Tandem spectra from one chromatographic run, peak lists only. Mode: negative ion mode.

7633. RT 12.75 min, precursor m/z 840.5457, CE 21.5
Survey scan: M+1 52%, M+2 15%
• 68.9942(13)
• 112.9842(100)

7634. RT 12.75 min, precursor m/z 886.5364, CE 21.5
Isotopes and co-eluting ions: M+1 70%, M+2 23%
• 100.9321(19)
• 115.9194(47)
• 158.9745(100)

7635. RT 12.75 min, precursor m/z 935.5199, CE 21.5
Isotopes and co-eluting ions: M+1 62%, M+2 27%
• 100.9321(20)
• 115.9193(59)
• 158.9744(100)
• 423.7160(2)
• 460.2375(2)
• 479.5240(2)

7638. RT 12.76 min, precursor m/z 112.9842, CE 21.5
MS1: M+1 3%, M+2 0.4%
• 68.9943(100)
• 112.9843(10)

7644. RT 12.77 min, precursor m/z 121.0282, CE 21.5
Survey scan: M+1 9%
• 75.7113(3)
• 94.0283(8)
• 97.2648(5)
• 97.2704(3)
• 121.0281(100)

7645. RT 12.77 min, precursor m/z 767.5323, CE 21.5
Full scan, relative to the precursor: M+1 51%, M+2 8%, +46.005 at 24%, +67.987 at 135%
• 113.0230(2)
• 138.8954(1)
• 168.0420(2)
• 199.2494(1)
• 255.2329(15)
• 277.2174(15)
• 278.2200(10)
• 279.2331(55)
• 280.2363(27)
• 281.2484(16)
• 282.2522(11)
• 372.2426(1)
• 487.2983(2)
• 505.3089(4)
• 511.2914(8)
• 529.3045(1)
• 686.6929(1)
• 689.2319(1)
• 767.5358(100)

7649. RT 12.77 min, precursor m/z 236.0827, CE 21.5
• 74.0515(13)
• 90.0921(14)
• 91.9299(38)
• 103.9190(24)
• 174.0087(28)
• 176.0245(100)
• 178.0401(98)
• 189.2325(12)
• 223.2089(17)
• 236.0843(25)

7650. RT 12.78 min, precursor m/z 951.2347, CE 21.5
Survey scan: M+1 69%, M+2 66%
• 74.9893(5)
• 91.0206(89)
• 149.0085(4)
• 149.9354(2)
• 165.0399(100)
• 219.2348(2)
• 219.2529(2)
• 223.0280(46)
• 239.0596(37)
• 297.0468(14)
• 313.0799(7)
• 328.7026(2)

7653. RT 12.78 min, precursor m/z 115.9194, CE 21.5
• 99.9243(13)
• 115.9194(100)

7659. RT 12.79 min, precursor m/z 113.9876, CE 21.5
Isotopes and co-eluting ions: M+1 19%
• 57.0330(4)
• 68.9943(99)
• 69.9976(100)
• 70.0283(3)
• 72.9326(3)
• 77.0894(3)
• 97.9299(15)
• 113.9876(15)

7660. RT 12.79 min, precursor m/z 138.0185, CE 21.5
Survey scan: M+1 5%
• 71.0367(17)
• 108.0203(12)
• 111.0074(4)
• 138.0184(100)

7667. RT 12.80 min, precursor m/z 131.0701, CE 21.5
• 69.0333(7)
• 85.0284(8)
• 85.0643(21)
• 87.0437(100)
• 99.9246(17)
• 113.0228(10)
• 113.9249(64)
• 131.0701(31)

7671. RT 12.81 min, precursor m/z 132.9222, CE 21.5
• 100.9322(5)
• 115.9194(100)
• 116.9195(4)
• 132.9222(18)

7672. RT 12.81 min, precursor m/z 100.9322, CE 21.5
• 57.0331(1)
• 100.9322(100)

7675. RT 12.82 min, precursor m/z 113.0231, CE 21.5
• 68.9943(100)

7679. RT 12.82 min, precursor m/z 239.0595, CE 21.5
• 99.0870(6)
• 150.9087(6)
• 154.0624(10)
• 195.1384(79)
• 222.8124(7)
• 223.0280(100)

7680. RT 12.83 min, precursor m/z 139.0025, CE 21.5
• 70.9547(100)
• 83.0310(19)
• 102.9922(23)
• 111.0074(55)
• 139.0023(87)

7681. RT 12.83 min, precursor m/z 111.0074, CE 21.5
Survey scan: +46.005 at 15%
• 53.4808(12)
• 70.2796(100)
• 70.2839(17)
• 94.6601(12)
• 97.3359(11)
• 111.0074(76)

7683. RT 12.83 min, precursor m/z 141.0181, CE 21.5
• 57.0009(55)
• 91.1209(52)
• 105.0040(58)
• 111.9858(52)
• 141.0178(100)

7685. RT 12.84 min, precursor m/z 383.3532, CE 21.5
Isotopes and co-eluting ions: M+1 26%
• 337.3486(1)
• 383.3531(100)

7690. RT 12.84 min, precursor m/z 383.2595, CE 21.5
• 337.3474(11)
• 383.2588(100)

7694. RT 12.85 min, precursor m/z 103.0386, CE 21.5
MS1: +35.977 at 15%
• 57.0331(100)
• 59.0486(13)
• 99.9243(22)
• 100.9245(20)
• 103.0386(48)

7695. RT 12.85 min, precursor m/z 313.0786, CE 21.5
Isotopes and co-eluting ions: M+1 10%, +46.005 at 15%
• 55.9866(4)
• 75.0073(100)
• 91.0206(49)
• 151.0798(4)
• 255.2325(11)

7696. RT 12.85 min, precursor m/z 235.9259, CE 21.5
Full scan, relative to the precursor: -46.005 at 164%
• 91.9300(28)
• 103.9190(32)
• 145.9287(13)
• 164.9278(13)
• 174.0088(52)
• 176.0243(82)
• 178.0396(100)
• 190.9279(15)
• 210.9434(14)

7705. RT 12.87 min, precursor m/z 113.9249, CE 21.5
• 68.9943(64)
• 69.9976(55)
• 77.9504(2)
• 97.9298(12)
• 99.9363(2)
• 113.9249(100)

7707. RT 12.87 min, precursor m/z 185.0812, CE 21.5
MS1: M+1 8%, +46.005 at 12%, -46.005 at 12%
• 113.0962(8)
• 117.9710(9)
• 125.0960(21)
• 140.8987(37)
• 141.0910(100)
• 156.8938(45)
• 171.1413(7)
• 185.0811(75)

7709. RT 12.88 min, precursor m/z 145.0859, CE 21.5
• 70.9149(6)
• 83.0488(7)
• 99.0801(3)
• 99.9244(5)
• 100.9322(40)
• 101.0594(8)
• 101.9322(4)
• 115.9194(100)
• 116.9196(11)
• 116.9270(2)
• 145.0856(7)

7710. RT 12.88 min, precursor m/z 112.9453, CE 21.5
• 68.9943(100)

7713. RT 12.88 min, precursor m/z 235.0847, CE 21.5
• 51.0727(16)
• 90.9321(71)
• 102.9321(32)
• 103.9188(22)
• 106.9270(26)
• 145.0158(100)
• 146.9585(59)

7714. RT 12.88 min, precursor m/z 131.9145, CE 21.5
• 70.8770(7)
• 99.9241(7)
• 100.9321(8)
• 115.9194(100)

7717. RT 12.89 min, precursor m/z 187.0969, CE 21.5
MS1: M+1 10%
• 59.0125(1)
• 97.0639(1)
• 99.9245(1)
• 116.9273(1)
• 125.0597(1)
• 125.0959(53)
• 126.0900(1)
• 126.0995(4)
• 142.8974(2)
• 143.0706(2)
• 143.1070(1)
• 143.8980(4)
• 158.8921(5)
• 159.8932(6)
• 169.0861(2)
• 187.0969(100)

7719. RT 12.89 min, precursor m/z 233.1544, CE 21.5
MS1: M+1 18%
• 60.9692(1)
• 70.8792(3)
• 83.0486(1)
• 84.9010(1)
• 97.0647(1)
• 159.0647(2)
• 188.9411(1)
• 215.1117(1)
• 233.1541(100)

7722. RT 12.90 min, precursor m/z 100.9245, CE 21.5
• 57.0330(2)
• 100.9246(100)

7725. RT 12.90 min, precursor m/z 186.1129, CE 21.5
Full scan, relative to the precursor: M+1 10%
• 61.0273(2)
• 114.9397(2)
• 125.0959(77)
• 126.0988(2)
• 142.0944(4)
• 142.1221(2)
• 142.8975(6)
• 158.8920(7)
• 169.0856(3)
• 171.9680(2)
• 186.1128(100)

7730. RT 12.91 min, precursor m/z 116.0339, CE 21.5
• 71.0695(8)
• 73.0282(4)
• 99.9243(100)

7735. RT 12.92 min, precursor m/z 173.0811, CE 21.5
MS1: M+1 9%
• 59.0124(5)
• 99.9244(5)
• 111.0802(57)
• 115.9197(4)
• 116.9275(4)
• 127.1114(2)
• 129.0907(3)
• 173.0811(100)

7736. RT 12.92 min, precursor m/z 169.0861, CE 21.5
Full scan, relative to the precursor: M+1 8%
• 60.0686(4)
• 71.0487(5)
• 97.0649(5)
• 123.0800(4)
• 125.0597(12)
• 125.0959(100)
• 154.9771(3)
• 169.0860(49)

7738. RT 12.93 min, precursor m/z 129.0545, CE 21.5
• 85.0280(100)
• 99.9243(55)
• 101.0228(26)
• 129.0550(26)

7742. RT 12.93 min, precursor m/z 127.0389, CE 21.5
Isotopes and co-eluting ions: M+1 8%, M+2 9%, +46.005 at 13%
• 54.0778(32)
• 83.0488(100)
• 127.0385(56)

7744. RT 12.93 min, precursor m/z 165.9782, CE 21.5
• 53.9905(3)
• 128.8846(4)
• 146.0855(4)
• 165.9783(100)

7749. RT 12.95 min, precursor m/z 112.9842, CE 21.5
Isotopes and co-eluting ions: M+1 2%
• 68.9942(100)
• 112.9842(9)

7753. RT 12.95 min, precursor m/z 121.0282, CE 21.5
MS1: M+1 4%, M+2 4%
• 84.9300(2)
• 94.0283(7)
• 118.8403(2)
• 121.0282(100)

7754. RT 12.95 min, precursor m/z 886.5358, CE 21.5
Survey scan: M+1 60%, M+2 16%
• 100.9322(17)
• 115.9194(41)
• 158.9744(100)

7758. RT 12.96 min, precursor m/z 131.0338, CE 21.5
• 50.9166(6)
• 85.0644(28)
• 87.0437(76)
• 99.9242(18)
• 113.9249(100)
• 120.0648(7)
• 131.0336(33)

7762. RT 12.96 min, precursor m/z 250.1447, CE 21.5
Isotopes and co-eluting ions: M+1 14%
• 68.0110(4)
• 68.9411(95)
• 134.9852(3)
• 204.9791(5)
• 216.2128(3)
• 222.2343(4)
• 250.1446(100)

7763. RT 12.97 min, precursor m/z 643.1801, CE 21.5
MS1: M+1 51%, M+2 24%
• 62.0760(3)
• 100.9324(15)
• 115.9193(50)
• 155.1547(4)
• 158.9745(100)

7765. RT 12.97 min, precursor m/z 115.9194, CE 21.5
• 99.9243(11)
• 115.9194(100)

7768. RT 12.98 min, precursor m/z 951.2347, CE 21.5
• 70.8967(4)
• 74.9892(5)
• 91.0206(82)
• 92.9999(3)
• 149.0087(4)
• 165.0399(100)
• 223.0280(44)
• 239.0595(36)
• 297.0474(11)
• 313.0793(8)

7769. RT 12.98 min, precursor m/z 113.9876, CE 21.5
• 64.9437(3)
• 68.9943(100)
• 69.9976(94)
• 70.0284(4)
• 71.0120(3)
• 97.9296(22)
• 113.9875(14)

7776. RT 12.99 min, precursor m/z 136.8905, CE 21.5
• 93.0332(15)
• 107.8804(2)
• 108.0205(2)
• 136.8906(100)

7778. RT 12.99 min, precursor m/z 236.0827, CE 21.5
• 64.0167(10)
• 91.9299(24)
• 93.1062(12)
• 103.9187(34)
• 170.9505(10)
• 174.0089(24)
• 176.0244(84)
• 178.0403(100)
• 236.0834(22)

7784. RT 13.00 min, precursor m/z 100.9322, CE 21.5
• 57.0330(1)
• 60.9251(1)
• 73.0280(1)
• 100.9322(100)

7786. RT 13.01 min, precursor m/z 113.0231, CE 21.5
• 68.9942(100)

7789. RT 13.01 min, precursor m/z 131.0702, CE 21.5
• 53.0084(10)
• 85.0644(27)
• 87.0437(83)
• 99.9245(27)
• 113.0230(13)
• 113.9249(100)
• 128.1402(10)
• 131.0701(57)

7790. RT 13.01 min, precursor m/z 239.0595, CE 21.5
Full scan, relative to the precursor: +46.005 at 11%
• 154.0628(10)
• 195.1385(79)
• 223.0283(100)

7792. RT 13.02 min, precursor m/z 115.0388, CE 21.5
• 59.0125(4)
• 68.9942(22)
• 71.0487(5)
• 97.9298(13)
• 99.9243(100)

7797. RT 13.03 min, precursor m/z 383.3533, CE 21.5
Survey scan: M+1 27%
• 337.3477(1)
• 383.3532(100)

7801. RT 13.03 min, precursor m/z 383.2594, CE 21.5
• 337.3484(4)
• 383.2613(100)

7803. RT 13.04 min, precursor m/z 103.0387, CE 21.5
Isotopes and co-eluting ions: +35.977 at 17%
• 57.0331(100)
• 59.0486(26)
• 62.0473(9)
• 103.0386(29)

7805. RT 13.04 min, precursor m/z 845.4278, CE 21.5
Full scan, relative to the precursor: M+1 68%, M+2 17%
• 65.9588(2)
• 68.9736(46)
• 93.9394(5)
• 129.0376(2)
• 172.9538(3)
• 178.9333(2)
• 236.9269(3)
• 375.3694(2)
• 391.2283(2)
• 754.3876(5)
• 785.3574(2)
• 809.4146(3)
• 827.4131(10)
• 831.1804(2)
• 845.4271(100)

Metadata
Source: Solanum lycopersicum
Acquired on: Thermo Q Exactive Plus Orbitrap
Run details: strain: Moneymaker; treatment: hypoxia (48 h waterlogging); material: roots; method: C30 reversed phase, negative mode; extract: isopropanol/chloroform/methanol lipid extraction
Dataset: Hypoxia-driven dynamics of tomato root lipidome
